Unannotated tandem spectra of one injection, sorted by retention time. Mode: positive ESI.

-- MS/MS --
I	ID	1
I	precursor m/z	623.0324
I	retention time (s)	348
#M/Z Intensity
247.9327 0.04
267.9397 0.04
287.9498 0.04
289.9412 0.07
291.9391 0.05
311.9482 0.04
329.9562 0.05
331.9529 0.11
333.9492 0.04
349.9655 0.03
351.9565 0.07
353.9523 0.04
371.9687 0.04
373.9635 0.06
393.9708 0.22
411.9816 0.04
413.9789 0.14
415.9721 0.14
455.9868 0.19
457.9830 0.08
475.9931 0.21
477.9897 0.42
478.9801 0.05
540.0059 1.00
541.0096 0.13
558.0162 0.27
559.0206 0.06
623.0329 0.82

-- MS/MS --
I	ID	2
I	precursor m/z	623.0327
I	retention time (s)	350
#M/Z Intensity
125.9931 0.05
245.9350 0.04
287.9493 0.04
289.9451 0.08
331.9518 0.11
351.9590 0.08
352.9475 0.04
353.9542 0.05
393.9719 0.21
413.9769 0.16
415.9720 0.13
455.9839 0.21
457.9847 0.07
475.9924 0.21
476.9915 0.04
477.9904 0.37
478.9880 0.04
540.0056 0.96
541.0038 0.12
558.0150 0.32
559.0161 0.05
623.0323 1.00

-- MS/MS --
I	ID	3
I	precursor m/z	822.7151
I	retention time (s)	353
#M/Z Intensity
121.0293 0.06
126.0542 0.05
167.0320 0.10
179.0356 0.06
186.0763 0.13
196.0614 0.04
197.0440 0.11
204.0867 0.26
205.0910 0.05
214.0675 0.05
215.0544 0.04
217.1301 0.04
229.1530 0.14
232.0803 0.05
256.0788 0.10
274.0911 1.00
275.0938 0.09
286.1760 0.05
292.1015 0.28
293.1062 0.06
383.2272 0.32
384.2324 0.08
495.1801 0.08
627.3494 0.11
628.3438 0.04
728.3987 0.04
790.4207 0.08
791.4178 0.04

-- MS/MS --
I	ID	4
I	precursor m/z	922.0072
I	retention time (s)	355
#M/Z Intensity
114.0554 0.07
168.0647 0.09
173.1270 0.09
196.0605 0.07
203.0998 0.06
204.0877 0.11
215.1374 0.12
217.1304 0.08
229.1523 0.16
230.1126 0.12
245.1093 0.22
262.1065 0.06
274.0887 0.19
292.0988 0.13
313.1706 0.06
318.1687 0.06
326.1809 0.07
342.1812 0.07
355.1652 0.07
388.1530 0.07
399.2257 0.08
440.2395 0.07
455.2708 0.09
496.1818 0.07
552.2399 0.06
670.1503 0.06
705.6589 0.07
922.0071 1.00

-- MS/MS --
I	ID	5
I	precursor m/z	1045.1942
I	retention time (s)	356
#M/Z Intensity
186.0746 0.16
204.0858 0.46
205.0949 0.07
215.0529 0.08
230.1103 0.17
230.1487 0.07
232.0792 0.10
245.1130 0.11
263.0932 0.07
274.0926 1.00
275.0881 0.19
292.1015 0.36
293.1116 0.11
314.1704 0.06
344.1751 0.52
345.1853 0.24
346.1794 0.09
366.1444 0.14
395.2631 0.07
428.2171 0.07
440.2575 0.10
472.2470 0.08
495.1774 0.09
496.1871 0.08
530.2473 0.12
583.3204 0.42
926.4871 0.27
927.5023 0.10

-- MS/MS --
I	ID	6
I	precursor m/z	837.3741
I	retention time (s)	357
#M/Z Intensity
109.0344 0.07
167.0286 0.12
179.0338 0.11
186.0778 0.16
197.0456 0.17
204.0861 0.14
212.1022 0.12
213.1208 0.10
215.1397 0.09
216.0968 0.08
229.0958 0.11
229.1534 0.22
230.1195 0.11
242.1087 0.07
244.1257 0.09
245.1172 0.08
261.1266 0.08
274.0914 1.00
275.0911 0.20
292.1041 0.30
300.1560 0.09
314.0811 0.10
316.0980 0.09
366.1382 0.11
409.2409 0.08
424.2118 0.07
583.3163 0.07
644.0176 0.20

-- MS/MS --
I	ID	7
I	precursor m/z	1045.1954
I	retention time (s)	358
#M/Z Intensity
121.0295 0.06
138.0579 0.06
166.0540 0.05
167.0334 0.09
184.1091 0.07
186.0788 0.16
197.0440 0.08
204.0838 0.24
214.0652 0.06
229.1539 0.12
230.1112 0.13
232.0836 0.06
245.1110 0.06
256.0786 0.10
274.0921 1.00
275.0916 0.18
292.1023 0.73
293.1012 0.09
344.1805 0.54
345.1822 0.18
366.1438 0.10
495.1783 0.12
500.1688 0.05
512.2420 0.07
583.3237 0.14
584.3226 0.08
926.5012 0.18
927.4865 0.05

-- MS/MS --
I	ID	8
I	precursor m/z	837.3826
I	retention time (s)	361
#M/Z Intensity
126.0593 0.10
156.0841 0.07
167.0312 0.17
168.0421 0.06
168.0609 0.10
186.0740 0.13
196.0579 0.07
204.0839 0.12
213.1250 0.06
214.0642 0.06
215.1349 0.08
229.1516 0.18
230.1149 0.11
244.1280 0.11
245.1159 0.07
256.0872 0.13
274.0909 1.00
275.0947 0.12
292.1008 0.25
293.1001 0.06
314.1623 0.06
342.1866 0.06
365.2161 0.07
366.1426 0.09
367.1680 0.06
417.1724 0.06
586.2383 0.07
644.0073 0.12

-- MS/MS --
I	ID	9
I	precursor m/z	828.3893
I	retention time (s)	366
#M/Z Intensity
116.0674 0.13
120.0797 0.12
126.0573 0.13
159.0888 0.08
167.0350 0.15
179.0412 0.07
183.1477 0.07
199.1048 0.09
200.0690 0.08
204.0848 0.23
214.0668 0.10
215.1402 0.11
227.1023 0.10
229.1520 0.42
230.1138 0.11
238.0748 0.08
244.1272 0.17
256.0848 0.08
274.0912 1.00
275.0904 0.12
286.1785 0.10
292.1035 0.17
300.1678 0.08
326.1646 0.09
341.1509 0.07
383.2168 0.20
386.2073 0.09
495.1807 0.09

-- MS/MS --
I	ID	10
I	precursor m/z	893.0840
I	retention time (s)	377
#M/Z Intensity
147.0750 0.08
167.0292 0.08
186.0766 0.14
204.0830 0.46
214.1181 0.07
229.1487 0.08
230.1148 0.57
231.1136 0.16
232.0809 0.07
233.1179 0.09
244.1281 0.11
245.1145 0.18
256.0766 0.09
263.1461 0.09
274.0896 1.00
275.0931 0.13
292.0993 0.37
337.2260 0.10
344.1838 0.12
366.1431 0.08
373.1734 0.09
495.1789 0.08
541.2679 0.08
574.2464 0.07
583.3304 0.10
594.3101 0.07
728.3897 0.10
867.5194 0.07

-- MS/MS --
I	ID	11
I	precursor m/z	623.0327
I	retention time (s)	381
#M/Z Intensity
269.9363 0.03
287.9464 0.05
289.9435 0.08
290.9295 0.04
291.9359 0.04
309.9483 0.04
311.9482 0.04
331.9520 0.12
333.9438 0.03
351.9601 0.09
353.9563 0.04
393.9701 0.22
413.9739 0.14
414.9714 0.03
415.9700 0.14
416.9564 0.04
455.9872 0.17
457.9778 0.05
475.9931 0.25
477.9864 0.39
478.9851 0.04
493.9995 0.03
540.0057 1.00
541.0096 0.10
558.0176 0.27
559.0095 0.04
602.0246 0.04
623.0300 0.87

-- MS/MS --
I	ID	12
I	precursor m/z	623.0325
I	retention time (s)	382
#M/Z Intensity
125.9904 0.03
274.9296 0.04
287.9460 0.05
289.9443 0.06
291.9380 0.05
292.9233 0.03
331.9532 0.12
333.9518 0.05
351.9592 0.08
353.9544 0.05
373.9673 0.03
391.9763 0.04
393.9693 0.18
395.9653 0.04
413.9737 0.15
415.9727 0.14
455.9886 0.11
457.9835 0.06
475.9912 0.24
477.9879 0.34
540.0057 1.00
541.0120 0.12
558.0168 0.27
559.0269 0.04
623.0318 0.94

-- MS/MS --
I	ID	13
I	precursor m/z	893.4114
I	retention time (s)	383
#M/Z Intensity
144.0676 0.06
167.0344 0.12
186.0766 0.19
197.0454 0.06
199.1424 0.04
204.0862 0.16
212.1010 0.08
215.0511 0.06
229.1529 0.10
230.1135 0.52
231.1129 0.07
244.1305 0.05
245.1113 0.04
256.0779 0.07
274.0926 1.00
292.1013 0.48
293.1085 0.05
344.1793 0.10
345.1846 0.04
366.1344 0.07
440.2536 0.06
583.3192 0.05
594.3268 0.07
595.3275 0.04
609.3322 0.07
653.3562 0.05
728.3813 0.06
891.4646 0.05

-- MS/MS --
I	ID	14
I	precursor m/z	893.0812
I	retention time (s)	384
#M/Z Intensity
126.0568 0.06
167.0326 0.04
186.0738 0.13
197.0431 0.11
204.0855 0.36
205.0891 0.07
227.0968 0.05
229.1520 0.09
230.1129 0.48
231.1179 0.06
232.0810 0.05
245.1131 0.06
256.0813 0.14
274.0904 1.00
275.0951 0.07
292.1025 0.49
293.1062 0.07
337.2195 0.09
344.1823 0.15
365.2103 0.07
495.1862 0.08
583.3146 0.07
594.3192 0.09
595.3199 0.05
609.3429 0.05
728.4023 0.08
838.4440 0.06
891.4603 0.05

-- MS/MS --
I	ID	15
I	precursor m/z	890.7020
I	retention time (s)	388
#M/Z Intensity
167.0342 0.19
179.0320 0.05
186.0735 0.14
196.0573 0.05
197.0443 0.06
204.0862 0.33
214.0690 0.05
215.1383 0.08
230.1129 0.76
231.1153 0.09
245.1093 0.08
256.0801 0.05
274.0903 1.00
275.0942 0.10
276.0894 0.04
292.1007 0.46
293.1022 0.05
344.1790 0.07
365.2143 0.05
366.1343 0.05
440.2563 0.05
495.1735 0.12
584.3195 0.05
594.3245 0.08
595.3321 0.07
653.3607 0.06
729.3968 0.07
838.4531 0.08

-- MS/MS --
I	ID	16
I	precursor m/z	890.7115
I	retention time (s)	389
#M/Z Intensity
126.0526 0.06
144.0612 0.06
167.0334 0.17
182.0449 0.04
186.0734 0.12
197.0439 0.09
204.0848 0.31
212.1003 0.04
215.0567 0.04
229.1553 0.05
230.1133 0.57
231.1138 0.08
245.1140 0.08
252.1283 0.05
256.0774 0.05
274.0916 1.00
275.0921 0.08
292.1018 0.37
337.2216 0.05
344.1849 0.10
365.2155 0.08
495.1750 0.10
496.1842 0.05
583.3268 0.09
594.3325 0.09
609.3427 0.05
728.3902 0.08
838.4453 0.07

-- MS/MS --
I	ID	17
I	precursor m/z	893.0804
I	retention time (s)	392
#M/Z Intensity
126.0538 0.05
167.0332 0.10
168.0677 0.04
179.0350 0.05
186.0748 0.10
197.0428 0.07
204.0872 0.38
205.0875 0.04
215.0556 0.05
229.1560 0.04
230.1125 0.59
231.1151 0.05
256.0822 0.05
274.0914 1.00
275.0935 0.12
292.1017 0.32
293.1040 0.08
344.1814 0.08
365.2185 0.08
366.1397 0.06
495.1792 0.09
583.3291 0.04
594.3276 0.13
595.3308 0.04
728.3947 0.06
729.4077 0.04
838.4440 0.07
891.4589 0.05

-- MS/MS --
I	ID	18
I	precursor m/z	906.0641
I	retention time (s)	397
#M/Z Intensity
167.0300 0.13
173.0889 0.06
186.0743 0.12
197.0428 0.17
204.0876 0.12
205.0930 0.06
211.1540 0.06
214.1168 0.08
229.1531 0.09
230.1169 0.12
245.1126 0.13
256.0784 0.10
274.0914 1.00
275.0990 0.10
292.1007 0.35
293.0924 0.05
314.0927 0.07
342.1786 0.08
344.1701 0.07
345.1774 0.07
365.2197 0.07
454.2392 0.05
476.1479 0.07
495.1821 0.08
641.9064 0.05
728.7983 0.06
776.4025 0.06
842.6381 0.07

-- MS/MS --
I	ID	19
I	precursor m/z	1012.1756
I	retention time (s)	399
#M/Z Intensity
204.0845 0.10
205.0908 0.10
212.0954 0.08
213.1015 0.07
215.1401 0.15
229.1601 0.08
230.1154 0.19
234.1060 0.08
244.1314 0.07
245.1104 1.00
246.1158 0.14
247.1131 0.08
274.0919 0.57
275.0964 0.13
292.1036 0.31
360.1911 0.13
366.1552 0.07
428.2218 0.09
440.2530 0.12
495.1819 0.19
496.1885 0.11
497.2412 0.06
583.3242 0.21
584.3292 0.07
635.3358 0.07
638.3590 0.06
827.4249 0.14
828.4334 0.07

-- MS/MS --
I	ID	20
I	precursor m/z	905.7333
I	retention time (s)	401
#M/Z Intensity
101.0722 0.06
120.0821 0.07
154.0520 0.08
167.0330 0.11
168.0720 0.06
182.0436 0.06
197.0430 0.10
214.0698 0.06
217.1122 0.16
229.1524 0.11
230.1116 0.17
238.0746 0.07
244.1236 0.09
274.0937 1.00
275.0950 0.13
292.0999 0.22
293.1109 0.11
316.1823 0.07
340.1663 0.07
344.1854 0.06
366.1360 0.12
476.1308 0.06
495.1838 0.06
528.2042 0.06
584.3333 0.08
638.3203 0.06
656.2018 0.06
903.3301 0.07

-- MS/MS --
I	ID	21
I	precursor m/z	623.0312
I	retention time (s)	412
#M/Z Intensity
125.9888 0.05
204.9746 0.05
269.9360 0.07
287.9444 0.05
289.9447 0.07
291.9396 0.04
311.9465 0.04
329.9520 0.04
331.9535 0.12
349.9619 0.05
351.9613 0.07
354.9386 0.04
373.9653 0.06
393.9716 0.19
394.9713 0.04
395.9671 0.05
413.9761 0.16
415.9725 0.11
455.9869 0.23
457.9811 0.09
475.9956 0.18
477.9885 0.41
478.9931 0.06
494.0008 0.04
540.0049 1.00
541.0067 0.14
558.0168 0.37
623.0314 0.95

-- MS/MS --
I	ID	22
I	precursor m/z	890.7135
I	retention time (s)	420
#M/Z Intensity
167.0316 0.11
168.0393 0.04
186.0798 0.13
196.0612 0.05
197.0415 0.11
204.0852 0.31
215.0549 0.07
226.1181 0.04
227.1076 0.06
229.1612 0.04
230.1119 0.63
231.1114 0.10
245.1318 0.04
256.0784 0.10
274.0914 1.00
275.0958 0.19
276.0934 0.04
292.1030 0.41
337.2311 0.07
340.1640 0.05
344.1779 0.15
365.2176 0.07
366.1348 0.04
495.1865 0.11
583.3253 0.05
584.3323 0.05
594.3240 0.12
728.3998 0.06

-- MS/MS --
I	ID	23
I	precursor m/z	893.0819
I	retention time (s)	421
#M/Z Intensity
126.0540 0.07
167.0333 0.09
186.0780 0.16
197.0455 0.17
204.0857 0.34
205.0907 0.09
229.1555 0.06
230.1141 0.52
232.0782 0.08
245.1142 0.05
256.0802 0.05
274.0924 1.00
275.0946 0.10
292.1005 0.46
293.1058 0.07
337.2200 0.05
344.1797 0.16
365.2154 0.08
366.1323 0.07
440.2482 0.06
495.1826 0.09
583.3254 0.10
594.3149 0.07
609.3483 0.06
728.4114 0.08
729.3935 0.05
772.4023 0.05
891.4537 0.05

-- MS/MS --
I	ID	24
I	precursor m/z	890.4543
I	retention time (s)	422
#M/Z Intensity
139.0553 0.04
167.0349 0.08
168.0672 0.07
186.0766 0.16
197.0376 0.06
199.1104 0.05
204.0850 0.29
214.0596 0.04
215.0548 0.04
227.0964 0.06
229.1534 0.09
230.1127 0.31
238.0715 0.04
245.1145 0.05
274.0910 1.00
275.0916 0.08
292.1021 0.43
293.1040 0.09
314.1742 0.04
337.2282 0.05
344.1817 0.15
495.1820 0.07
583.3177 0.06
584.3258 0.05
594.3334 0.07
653.3620 0.09
657.2325 0.07
728.3962 0.09

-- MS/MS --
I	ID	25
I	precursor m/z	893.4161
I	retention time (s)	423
#M/Z Intensity
121.0274 0.06
144.0653 0.06
151.0404 0.04
167.0345 0.19
168.0676 0.07
186.0710 0.11
197.0388 0.05
204.0865 0.41
213.0874 0.04
215.0520 0.07
227.1060 0.05
230.1106 0.47
245.1145 0.06
247.1330 0.05
256.0798 0.11
274.0919 1.00
275.0960 0.14
276.0969 0.05
292.1039 0.53
344.1797 0.18
366.1379 0.09
373.1707 0.05
495.1742 0.07
583.3247 0.08
594.3236 0.13
595.3273 0.05
728.3948 0.05
838.4464 0.09

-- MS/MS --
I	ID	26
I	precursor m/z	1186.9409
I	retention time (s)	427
#M/Z Intensity
168.0630 0.15
186.0754 0.24
204.0855 0.41
205.0890 0.13
227.1037 0.18
230.1106 0.10
245.1140 0.10
247.1280 0.08
256.0826 0.09
274.0917 1.00
275.0957 0.19
292.1017 0.58
293.0946 0.07
344.1820 0.85
345.1862 0.12
366.1363 0.19
472.2446 0.10
473.2449 0.12
495.1903 0.08
496.1891 0.07
583.3253 0.15
636.3409 0.07
653.3630 0.48
654.3535 0.13
657.2281 0.16
827.4470 0.08
926.5117 0.16
927.5173 0.15

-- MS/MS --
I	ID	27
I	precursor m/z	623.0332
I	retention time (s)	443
#M/Z Intensity
125.9904 0.03
269.9416 0.04
274.9303 0.03
289.9438 0.06
291.9412 0.04
329.9574 0.06
331.9508 0.12
349.9641 0.05
351.9594 0.10
353.9565 0.07
393.9674 0.20
395.9725 0.04
413.9780 0.12
415.9689 0.09
455.9871 0.22
457.9832 0.08
475.9947 0.18
477.9903 0.47
478.9998 0.04
540.0063 0.95
541.0111 0.10
558.0176 0.33
559.0211 0.05
621.4166 0.05
623.0319 1.00

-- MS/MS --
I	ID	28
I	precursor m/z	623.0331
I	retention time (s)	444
#M/Z Intensity
248.9778 0.04
269.9367 0.05
287.9460 0.06
289.9385 0.07
329.9553 0.05
331.9520 0.14
333.9475 0.04
349.9622 0.04
351.9560 0.08
353.9559 0.06
371.9646 0.04
373.9638 0.05
391.9711 0.04
393.9698 0.22
413.9764 0.14
415.9753 0.19
416.9537 0.04
455.9877 0.21
457.9858 0.09
475.9936 0.19
477.9877 0.45
478.9900 0.04
540.0063 1.00
541.0106 0.13
558.0165 0.32
559.0161 0.05
602.0255 0.04
623.0312 0.90

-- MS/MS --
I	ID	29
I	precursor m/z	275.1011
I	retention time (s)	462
#M/Z Intensity
118.0633 0.11
156.0827 0.41
157.0789 0.07
158.0755 0.05
159.0894 0.14
166.0720 0.07
167.0457 0.05
168.0794 0.09
183.0866 0.05
184.0751 1.00
185.0582 0.06
185.0774 0.09
198.0584 0.06
202.0851 0.46
203.0881 0.05
212.0750 0.06
229.0950 0.06
256.2648 0.09

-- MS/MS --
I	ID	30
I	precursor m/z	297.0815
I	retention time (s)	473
#M/Z Intensity
122.1066 0.07
153.0757 0.07
191.0041 0.07
207.1676 0.07
225.0447 0.27
249.0032 0.10
253.8446 0.07
265.0145 0.13
267.0000 0.67
268.0066 0.13
276.2565 0.07
281.0515 0.11
282.0515 0.15
282.2731 0.09
283.0334 1.00
284.0339 0.28
285.0233 0.19

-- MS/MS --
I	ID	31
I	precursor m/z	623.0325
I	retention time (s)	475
#M/Z Intensity
287.9431 0.05
289.9429 0.12
291.9374 0.07
292.9267 0.04
329.9562 0.07
331.9545 0.10
349.9690 0.03
351.9618 0.08
352.9470 0.04
353.9517 0.04
371.9585 0.03
373.9644 0.07
391.9731 0.04
393.9718 0.21
395.9712 0.05
413.9741 0.16
415.9714 0.17
455.9877 0.18
457.9828 0.07
475.9921 0.21
476.9978 0.03
477.9857 0.34
478.9831 0.05
540.0060 1.00
541.0083 0.14
558.0187 0.32
559.0269 0.03
623.0318 0.83

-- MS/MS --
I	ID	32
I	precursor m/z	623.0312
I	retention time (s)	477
#M/Z Intensity
289.9452 0.07
291.9353 0.05
331.9543 0.13
333.9474 0.04
351.9585 0.12
353.9515 0.05
373.9608 0.05
391.9768 0.04
393.9688 0.23
395.9622 0.05
413.9764 0.12
415.9681 0.13
416.9525 0.04
455.9880 0.24
456.9868 0.04
457.9835 0.08
475.9934 0.19
477.9859 0.34
478.9824 0.07
540.0057 1.00
541.0029 0.12
558.0179 0.37
623.0312 0.90

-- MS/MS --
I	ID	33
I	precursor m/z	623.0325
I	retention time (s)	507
#M/Z Intensity
125.9902 0.06
247.9338 0.04
267.9397 0.04
287.9478 0.05
288.9310 0.06
289.9395 0.09
290.9282 0.06
291.9371 0.04
329.9566 0.05
331.9548 0.13
349.9603 0.05
351.9572 0.06
352.9389 0.04
353.9506 0.05
393.9681 0.20
395.9653 0.05
413.9758 0.14
415.9745 0.14
455.9901 0.16
475.9929 0.16
477.9894 0.47
478.9983 0.04
496.0041 0.05
540.0074 1.00
541.0150 0.11
558.0162 0.26
559.0168 0.04
623.0330 0.87

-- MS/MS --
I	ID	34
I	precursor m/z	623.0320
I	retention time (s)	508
#M/Z Intensity
269.9399 0.04
289.9489 0.07
290.9273 0.08
311.9474 0.06
329.9530 0.04
331.9568 0.08
351.9605 0.14
352.9413 0.04
353.9505 0.08
391.9725 0.04
393.9698 0.21
395.9659 0.04
413.9753 0.18
415.9725 0.15
416.9609 0.05
455.9854 0.26
456.9868 0.05
457.9753 0.08
475.9922 0.28
476.9915 0.03
477.9894 0.33
478.9909 0.04
493.9985 0.04
540.0054 0.90
541.0063 0.11
558.0190 0.32
559.0224 0.04
623.0318 1.00

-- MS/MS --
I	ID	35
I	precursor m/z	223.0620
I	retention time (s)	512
#M/Z Intensity
108.0600 0.31
126.0609 0.35
132.9551 0.25
151.0210 0.33
161.1060 0.35
164.0807 0.23
178.1018 0.24
178.9600 0.27
191.0004 0.50
207.0311 1.00
209.0151 0.52

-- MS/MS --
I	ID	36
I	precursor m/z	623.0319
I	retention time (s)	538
#M/Z Intensity
208.9615 0.04
269.9366 0.05
287.9477 0.06
289.9387 0.05
291.9392 0.04
331.9531 0.16
333.9482 0.05
351.9592 0.07
352.9395 0.04
354.9418 0.04
371.9709 0.04
373.9632 0.03
391.9711 0.04
393.9681 0.24
395.9645 0.05
413.9760 0.17
415.9702 0.14
416.9535 0.04
455.9860 0.17
457.9785 0.06
475.9952 0.21
477.9884 0.39
478.9980 0.04
540.0045 1.00
541.0060 0.10
558.0161 0.31
559.0194 0.06
623.0319 0.84

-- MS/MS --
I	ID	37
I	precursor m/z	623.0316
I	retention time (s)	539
#M/Z Intensity
269.9383 0.04
287.9444 0.06
289.9409 0.09
290.9232 0.05
292.9238 0.05
311.9503 0.05
331.9538 0.17
333.9489 0.04
349.9610 0.04
351.9570 0.09
352.9410 0.04
353.9575 0.08
373.9632 0.05
393.9678 0.24
395.9662 0.06
413.9762 0.16
415.9721 0.21
416.9590 0.05
455.9862 0.21
457.9854 0.09
475.9894 0.21
477.9889 0.48
478.9825 0.07
540.0068 0.99
541.0056 0.09
558.0163 0.33
559.0135 0.04
623.0343 1.00

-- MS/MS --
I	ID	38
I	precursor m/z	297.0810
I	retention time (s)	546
#M/Z Intensity
99.0429 0.05
135.0791 0.05
141.0611 0.05
167.1148 0.05
186.1531 0.05
193.1339 0.07
216.0670 0.05
216.0924 0.05
221.1099 0.05
222.1650 0.06
225.0445 0.22
227.0214 0.07
248.9957 0.06
250.1638 0.08
254.2926 0.05
265.0195 0.23
266.0182 0.07
266.9954 0.68
267.9965 0.13
268.9966 0.07
281.0551 0.16
282.0489 0.11
283.0293 1.00
284.0324 0.24
285.0273 0.24
295.2218 0.05

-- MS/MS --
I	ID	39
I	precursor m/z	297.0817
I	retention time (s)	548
#M/Z Intensity
112.0739 0.06
163.1469 0.06
193.1367 0.05
209.0115 0.05
222.1115 0.05
225.0446 0.24
226.0436 0.16
227.0199 0.08
248.9910 0.10
249.1620 0.08
250.1624 0.07
265.0186 0.07
266.9977 0.39
268.0023 0.18
268.9942 0.11
269.9696 0.05
281.0492 0.14
283.0298 1.00
284.0275 0.20
285.0169 0.05

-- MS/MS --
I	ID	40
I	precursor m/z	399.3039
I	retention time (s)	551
#M/Z Intensity
109.1003 0.09
110.0722 0.05
213.1453 0.05
220.0446 0.05
234.1139 0.05
249.0500 0.05
259.0842 0.05
274.0058 0.05
291.1740 0.09
312.1906 0.07
336.2368 0.11
352.1432 0.05
399.3059 1.00

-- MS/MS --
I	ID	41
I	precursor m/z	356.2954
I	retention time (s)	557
#M/Z Intensity
97.0459 0.39
98.0942 0.19
100.0332 0.21
101.0475 0.45
115.0588 0.36
119.0506 1.00
124.0254 0.22
131.0741 0.23
133.0672 0.57
137.0624 0.21
147.0795 0.27
149.0601 0.25
151.0734 0.19
163.0581 0.21
163.0857 0.20
168.0700 0.19
179.0959 0.19
198.0280 0.20
207.1488 0.21
241.1149 0.26
246.1458 0.19
285.0159 0.56
329.1988 0.19
337.1381 0.21

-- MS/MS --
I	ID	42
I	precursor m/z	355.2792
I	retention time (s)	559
#M/Z Intensity
101.0398 0.08
115.0494 0.06
119.0522 0.19
134.0758 0.05
137.0628 0.08
148.0713 0.05
149.0650 0.05
151.0927 0.05
161.0934 0.07
165.0967 0.12
169.0899 0.05
174.0653 0.05
222.1045 0.05
255.1396 0.07
299.1185 0.05
307.0784 0.05
355.2811 1.00

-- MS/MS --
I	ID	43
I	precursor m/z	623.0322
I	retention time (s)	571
#M/Z Intensity
125.9892 0.04
204.9707 0.04
268.9828 0.04
269.9389 0.05
287.9478 0.04
289.9406 0.06
290.9275 0.07
291.9334 0.05
331.9514 0.12
351.9668 0.04
352.9361 0.04
373.9646 0.05
393.9696 0.16
413.9747 0.17
415.9716 0.18
416.9624 0.04
455.9861 0.19
457.9869 0.06
475.9932 0.21
476.9939 0.04
477.9904 0.35
478.9943 0.07
540.0063 0.96
541.0060 0.13
558.0146 0.31
559.0167 0.05
623.0333 1.00

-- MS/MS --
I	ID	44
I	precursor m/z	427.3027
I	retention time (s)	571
#M/Z Intensity
152.9998 0.07
171.0069 0.05
181.1086 0.04
189.0168 0.18
211.1359 0.04
235.1279 0.05
239.1296 0.04
248.1090 0.05
301.1446 0.05
315.1178 0.05
319.1490 0.05
324.3252 0.08
356.1895 0.06
382.2320 0.05
425.2268 0.07
425.2823 0.20
427.3024 1.00

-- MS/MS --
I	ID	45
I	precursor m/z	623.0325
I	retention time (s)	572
#M/Z Intensity
185.9446 0.03
204.9711 0.05
248.9810 0.04
269.9338 0.05
289.9402 0.07
290.9234 0.04
291.9371 0.05
329.9565 0.04
331.9506 0.13
333.9468 0.04
351.9606 0.09
353.9506 0.04
393.9682 0.24
394.9700 0.04
395.9671 0.06
411.9817 0.04
413.9760 0.17
415.9739 0.13
455.9868 0.19
457.9844 0.07
475.9934 0.25
477.9886 0.40
478.9797 0.04
540.0068 1.00
541.0067 0.14
558.0159 0.32
559.0205 0.05
623.0324 0.93

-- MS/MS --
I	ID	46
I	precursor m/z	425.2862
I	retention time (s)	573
#M/Z Intensity
149.0225 0.03
155.1056 0.03
161.1360 0.03
185.0877 0.03
186.1108 0.03
189.0304 0.03
193.0705 0.03
195.0384 0.05
211.1433 0.04
214.9970 0.03
223.1072 0.06
265.1010 0.04
282.1610 0.04
301.1433 0.03
309.2025 0.03
324.3300 0.06
327.1015 0.03
354.1604 0.03
382.2347 0.03
423.1978 0.03
423.2518 0.03
425.2859 1.00

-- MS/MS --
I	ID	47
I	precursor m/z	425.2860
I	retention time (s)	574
#M/Z Intensity
131.0172 0.03
156.0316 0.04
161.1402 0.04
167.1015 0.03
173.0867 0.03
175.0500 0.03
189.0182 0.05
224.1175 0.04
229.1138 0.03
242.0827 0.04
265.1088 0.07
315.1201 0.05
324.3247 0.06
405.2603 0.04
425.2881 1.00

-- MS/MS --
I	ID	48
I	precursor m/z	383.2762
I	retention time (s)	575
#M/Z Intensity
112.0747 0.08
166.0848 0.09
176.0788 0.04
178.0872 0.09
180.0997 0.06
192.0995 0.04
206.1149 0.04
222.0560 0.07
225.1626 0.10
226.1664 0.04
234.1075 0.18
235.1181 0.05
236.1249 0.11
237.1622 0.04
279.1674 0.09
291.1687 0.39
292.1764 0.09
293.1861 0.13
336.1399 0.05
336.2284 0.28
338.2245 0.06
381.2463 0.07
381.2881 0.49
383.2750 1.00

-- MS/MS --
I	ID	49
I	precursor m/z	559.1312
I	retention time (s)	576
#M/Z Intensity
167.0546 0.01
223.0628 0.04
224.0655 0.05
225.0453 0.08
226.0456 0.05
227.0397 0.03
228.0467 0.02
231.0218 0.01
269.0009 0.01
283.0484 0.01
285.0112 0.04
286.0127 0.03
287.0044 0.04
299.0537 0.02
300.0641 0.04
301.0591 0.07
302.0555 0.03
303.0203 0.02
305.0154 0.01
306.0128 0.01
355.0659 0.03
356.0731 0.04
357.0677 0.11
358.0623 0.03
359.0688 0.01
361.0322 0.01
375.0869 0.02
559.1314 1.00

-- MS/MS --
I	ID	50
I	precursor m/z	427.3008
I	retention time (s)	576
#M/Z Intensity
118.0849 0.04
131.0811 0.04
158.0620 0.04
169.0756 0.04
171.0155 0.12
174.0662 0.04
189.0133 0.05
199.1068 0.04
219.2065 0.03
250.1910 0.03
315.1165 0.04
315.1617 0.04
324.3240 0.06
325.3292 0.04
365.1815 0.05
394.2839 0.04
425.2801 0.12
427.3022 1.00

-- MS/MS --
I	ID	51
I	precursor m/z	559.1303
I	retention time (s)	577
#M/Z Intensity
167.0516 0.02
223.0645 0.06
224.0644 0.06
225.0447 0.08
226.0461 0.04
227.0390 0.06
228.0378 0.02
267.0038 0.01
285.0102 0.03
286.0069 0.03
287.0069 0.05
288.0112 0.01
299.0608 0.07
300.0605 0.05
301.0569 0.08
302.0598 0.02
303.0150 0.02
304.0179 0.02
305.0213 0.02
355.0690 0.02
356.0688 0.03
357.0667 0.07
358.0682 0.04
359.0628 0.01
361.0239 0.01
373.0757 0.01
375.0816 0.02
559.1296 1.00

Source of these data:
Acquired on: maXis
Method: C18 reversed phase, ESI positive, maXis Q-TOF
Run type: blank
Project: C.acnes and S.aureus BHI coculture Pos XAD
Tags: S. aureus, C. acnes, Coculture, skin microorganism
